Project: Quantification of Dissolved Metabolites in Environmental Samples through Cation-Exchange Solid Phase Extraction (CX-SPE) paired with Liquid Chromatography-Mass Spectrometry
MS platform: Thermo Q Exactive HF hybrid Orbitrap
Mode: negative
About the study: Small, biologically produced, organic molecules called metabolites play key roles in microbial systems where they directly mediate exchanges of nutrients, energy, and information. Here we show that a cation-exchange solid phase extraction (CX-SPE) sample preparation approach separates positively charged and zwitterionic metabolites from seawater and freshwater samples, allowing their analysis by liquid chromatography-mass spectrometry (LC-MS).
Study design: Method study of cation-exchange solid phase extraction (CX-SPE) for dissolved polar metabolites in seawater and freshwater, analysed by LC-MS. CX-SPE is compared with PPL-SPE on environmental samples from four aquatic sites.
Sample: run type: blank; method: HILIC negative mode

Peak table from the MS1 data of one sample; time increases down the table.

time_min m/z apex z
14.32 269.116 3.4e4 -
14.34 141.000 1.3e5 -
14.34 61.027 7.9e4 -
14.34 227.231 5.4e4 -
14.34 218.105 4.2e4 -
14.34 285.964 3.4e4 -
14.34 190.081 3.4e4 -
14.35 149.008 2.0e5 -
14.35 172.051 4.9e4 -
14.35 112.014 4.6e4 -
14.37 136.942 1.1e5 -
14.37 157.011 5.4e4 -
14.37 220.976 4.4e4 -
14.37 374.952 4.0e4 -
14.37 320.896 3.9e4 -
14.39 114.935 1.0e5 -
14.39 95.013 4.7e4 -
14.39 262.908 3.6e4 -
14.40 212.018 6.7e4 -
14.44 210.078 1.0e5 -
14.44 336.328 3.6e4 -
14.45 107.024 2.8e5 -
14.45 108.019 2.0e5 -
14.45 125.035 1.7e5 -
14.45 69.008 1.1e5 -
14.45 135.055 1.1e5 -
14.45 161.083 1.0e5 -
14.45 140.046 8.8e4 -
14.45 159.030 8.7e4 -
14.45 117.020 8.6e4 -
14.45 160.062 8.3e4 -
14.45 76.003 8.0e4 -
14.45 135.030 7.9e4 -
14.45 205.073 7.9e4 -
14.45 137.046 7.0e4 -
14.45 104.024 6.8e4 -
14.45 76.987 6.4e4 -
14.45 176.046 6.1e4 -
14.45 135.019 5.9e4 -
14.45 148.062 5.7e4 -
